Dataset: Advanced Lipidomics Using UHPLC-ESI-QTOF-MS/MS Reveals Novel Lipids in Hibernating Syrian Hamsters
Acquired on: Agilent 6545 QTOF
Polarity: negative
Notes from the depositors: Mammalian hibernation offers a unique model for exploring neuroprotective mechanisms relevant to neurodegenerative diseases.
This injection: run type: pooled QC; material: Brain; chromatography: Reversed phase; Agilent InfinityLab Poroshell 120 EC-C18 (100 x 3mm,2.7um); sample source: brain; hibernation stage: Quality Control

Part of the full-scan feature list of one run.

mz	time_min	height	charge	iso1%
882.528	6.14	3.9e3	-	-
1047.538	6.14	3.6e3	1	57
904.510	6.14	1.3e3	-	-
1130.544	6.14	1.1e3	1	44
1211.545	6.14	9.5e2	1	73
806.539	6.15	1.7e3	-	-
806.497	6.16	5.6e3	1	50
395.313	6.16	3.0e3	-	-
816.517	6.16	9.5e2	-	-
101.933	6.17	2.8e3	-	-
265.147	6.17	1.6e3	-	-
594.455	6.17	1.2e3	1	46
185.081	6.17	9.8e2	-	-
910.482	6.17	9.6e2	-	-
771.931	6.17	4.1e3	2	62
1566.849	6.17	2.2e3	1	79
828.479	6.17	1.7e3	1	58
1648.849	6.17	1.1e3	1	69
946.927	6.17	9.6e2	2	58
393.317	6.17	9.1e2	-	-
394.317	6.17	8.8e2	-	-
801.941	6.18	5.3e3	2	101
468.281	6.18	4.6e3	-	-
1626.869	6.18	2.2e3	1	73
499.400	6.18	2.2e3	1	36
482.298	6.18	1.1e3	-	-
126.058	6.18	1.0e3	-	-
745.501	6.19	4.2e3	1	42
127.054	6.19	2.9e3	-	-
808.503	6.19	9.3e2	-	-
933.507	6.20	9.9e2	1	59
766.535	6.20	7.8e2	1	57
171.065	6.22	1.7e3	-	-
851.504	6.22	1.9e3	1	46
830.533	6.23	1.8e3	1	63
859.532	6.23	1.2e3	-	-
582.368	6.24	7.9e2	-	-
862.558	6.25	1.2e3	-	-
936.496	6.27	1.3e3	1	52
860.536	6.27	8.5e2	-	-
